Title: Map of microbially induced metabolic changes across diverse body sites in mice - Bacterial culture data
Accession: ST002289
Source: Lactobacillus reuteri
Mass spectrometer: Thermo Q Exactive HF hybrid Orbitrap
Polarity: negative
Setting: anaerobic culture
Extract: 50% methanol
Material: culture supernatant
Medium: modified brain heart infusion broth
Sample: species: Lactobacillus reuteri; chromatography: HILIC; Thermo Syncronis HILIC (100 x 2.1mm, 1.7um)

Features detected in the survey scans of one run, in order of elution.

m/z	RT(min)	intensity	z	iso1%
282.119	8.68	3.8e4	-	-
260.088	8.68	3.7e4	-	-
549.214	8.68	3.6e4	-	-
96.969	8.68	2.8e4	-	-
487.208	8.68	2.3e4	-	-
239.016	8.68	1.9e4	-	-
455.260	8.68	1.8e4	-	-
102.932	8.70	6.9e4	-	-
129.936	8.70	6.8e4	-	-
114.988	8.70	5.1e4	-	-
226.965	8.70	3.6e4	-	-
128.928	8.70	2.7e4	-	-
259.140	8.70	2.6e4	-	-
174.926	8.70	2.3e4	-	-
97.931	8.70	2.2e4	-	-
345.176	8.70	1.8e4	-	-
102.988	8.70	1.6e4	-	-
200.934	8.70	1.5e4	-	-
84.938	8.70	1.4e4	-	-
174.933	8.70	1.2e4	-	-
142.928	8.71	7.2e4	-	-
145.931	8.71	5.3e4	-	-
157.967	8.71	1.9e4	-	-
160.935	8.71	1.7e4	-	-
163.897	8.71	1.3e4	-	-
257.113	8.71	1.2e4	-	-
189.920	8.71	1.1e4	-	-
361.171	8.72	2.3e4	-	-
100.952	8.72	1.6e4	-	-
245.946	8.72	1.4e4	-	-
115.943	8.72	1.4e4	-	-
331.161	8.73	4.8e4	-	-
273.156	8.73	1.6e4	-	-
540.169	8.73	1.2e4	-	-
621.198	8.75	2.1e4	-	-
210.949	8.75	1.6e4	-	-
347.156	8.76	5.0e4	-	-
188.941	8.76	4.3e4	-	-
243.930	8.76	3.8e4	-	-
203.103	8.76	2.4e4	-	-
180.930	8.76	2.2e4	-	-
382.075	8.76	2.2e4	-	-
241.891	8.76	2.2e4	-	-
175.024	8.76	2.1e4	-	-
395.239	8.76	1.9e4	-	-
185.947	8.76	1.8e4	-	-
80.963	8.76	1.6e4	-	-
186.933	8.76	1.5e4	-	-
117.019	8.76	1.5e4	-	-
186.964	8.76	1.4e4	-	-
314.904	8.76	1.4e4	-	-
486.160	8.76	1.3e4	-	-
119.976	8.76	1.3e4	-	-
142.974	8.77	1.1e5	-	-
112.040	8.77	9.0e4	1	4
190.017	8.77	9.0e4	-	-
229.936	8.77	8.1e4	-	-
216.927	8.77	7.6e4	-	-
292.922	8.77	6.2e4	-	-
88.988	8.77	5.9e4	-	-
198.892	8.77	4.5e4	-	-
287.993	8.77	4.3e4	-	-
226.829	8.77	4.1e4	-	-
296.819	8.77	3.8e4	-	-
260.124	8.77	3.1e4	-	-
129.019	8.77	2.5e4	-	-
504.145	8.77	2.4e4	1	31
237.896	8.77	2.3e4	-	-
145.014	8.77	2.2e4	-	-
375.150	8.77	1.6e4	-	-
224.881	8.77	1.6e4	-	-
157.931	8.77	1.5e4	-	-
101.024	8.77	1.5e4	-	-
333.998	8.77	1.4e4	-	-
390.869	8.77	1.3e4	-	-
179.884	8.77	1.1e4	-	-
61.988	8.78	9.5e4	-	-
208.916	8.78	8.5e4	-	-
132.867	8.78	8.2e4	-	-
278.898	8.78	5.4e4	-	-
216.853	8.78	4.2e4	-	-
134.865	8.78	3.0e4	-	-
403.134	8.78	2.1e4	1	21
402.198	8.78	2.1e4	-	-
251.876	8.78	1.8e4	-	-
330.869	8.78	1.6e4	-	-
248.908	8.78	1.5e4	-	-
288.108	8.78	1.5e4	-	-
306.967	8.78	1.4e4	-	-
310.879	8.78	1.3e4	-	-
260.887	8.78	1.2e4	-	-
132.946	8.78	1.1e4	-	-
165.019	8.79	7.9e4	1	8
251.912	8.79	6.3e4	-	-
207.050	8.79	3.2e4	-	-
149.045	8.79	1.9e4	-	-
549.178	8.79	1.8e4	-	-
550.189	8.79	1.7e4	2	62
515.318	8.79	1.6e4	-	-
275.124	8.80	7.2e4	-	-
178.948	8.80	6.6e4	-	-
296.064	8.80	5.6e4	1	9
304.913	8.80	3.7e4	-	-
242.942	8.80	3.4e4	-	-
215.066	8.80	2.5e4	-	-
531.192	8.80	1.9e4	1	25
84.009	8.80	1.3e4	-	-
503.209	8.80	1.2e4	-	-
282.156	8.82	5.0e4	-	-
114.934	8.82	4.2e4	-	-
195.905	8.82	1.3e4	-	-
171.910	8.84	6.6e4	-	-
118.926	8.84	2.1e4	-	-
117.928	8.86	8.9e4	1	6
175.959	8.86	6.6e4	-	-
115.897	8.87	1.2e4	-	-
243.967	8.89	9.7e4	-	-
273.977	8.89	1.9e4	1	15
157.967	8.89	1.8e4	-	-
530.292	8.89	1.3e4	-	-
188.949	8.91	2.5e4	-	-
97.931	8.91	2.1e4	-	-
100.914	8.91	1.8e4	-	-
202.957	8.92	1.4e4	-	-
115.897	8.93	1.6e4	-	-
569.681	8.93	1.4e4	2	49
172.946	8.96	1.7e4	-	-
100.926	8.97	4.2e4	-	-
145.931	8.97	3.9e4	-	-
578.686	8.98	4.0e4	2	59
100.926	8.99	5.1e4	-	-
115.897	8.99	1.9e4	-	-
245.946	8.99	1.5e4	-	-
134.864	9.01	6.9e4	-	-
136.862	9.01	2.8e4	-	-
101.941	9.01	2.2e4	-	-
173.962	9.01	1.3e4	-	-
100.926	9.02	5.4e4	-	-
115.897	9.04	2.0e4	-	-
100.926	9.06	6.4e4	-	-
100.914	9.06	2.3e4	-	-
331.107	9.06	2.2e4	-	-
102.932	9.10	9.2e4	-	-
183.933	9.10	6.1e4	-	-
83.931	9.10	1.4e4	-	-
134.865	9.12	3.1e4	-	-
101.941	9.12	2.6e4	-	-
136.862	9.12	1.6e4	-	-
97.931	9.16	3.1e4	-	-
119.924	9.16	1.6e4	-	-
117.928	9.17	7.4e4	-	-
146.921	9.17	5.3e4	-	-
100.926	9.18	5.9e4	-	-
101.941	9.21	2.6e4	-	-
100.914	9.21	2.3e4	-	-
115.897	9.21	1.9e4	-	-
116.035	9.22	3.0e4	1	6
115.943	9.23	2.0e4	-	-
117.919	9.25	8.2e4	-	-
100.926	9.25	6.2e4	-	-
192.928	9.25	4.6e4	-	-
129.936	9.25	3.0e4	-	-
83.931	9.25	1.5e4	-	-
142.928	9.26	1.0e5	-	-
100.952	9.26	2.2e4	-	-
142.050	9.26	1.7e4	-	-
117.928	9.27	7.2e4	-	-
146.927	9.27	1.9e4	-	-
115.944	9.27	1.8e4	-	-
144.891	9.28	1.1e4	-	-
100.926	9.31	6.9e4	1	7
158.900	9.31	1.3e4	-	-
100.914	9.32	1.9e4	-	-
115.897	9.32	1.7e4	-	-
101.941	9.34	2.8e4	-	-
145.926	9.35	2.1e4	-	-
119.924	9.35	1.4e4	-	-
286.094	9.35	1.1e4	-	-
189.920	9.36	2.7e4	-	-
101.941	9.37	2.5e4	-	-
100.926	9.40	6.3e4	-	-
117.055	9.41	1.2e4	-	-
97.931	9.44	3.0e4	-	-
100.914	9.44	2.1e4	-	-
115.897	9.44	1.8e4	-	-
96.969	9.47	6.2e4	-	-
117.924	9.47	2.1e4	-	-
160.935	9.49	1.7e4	-	-
101.924	9.49	1.5e4	-	-
136.892	9.49	1.5e4	-	-
100.914	9.52	2.0e4	-	-
128.928	9.55	3.5e4	-	-
145.931	9.58	2.4e4	-	-
179.055	9.59	2.8e4	-	-
100.914	9.59	2.0e4	-	-
331.106	9.59	2.0e4	-	-
83.931	9.59	1.3e4	-	-
100.926	9.60	5.6e4	-	-
135.894	9.63	6.2e4	-	-
352.852	9.63	1.1e4	-	-
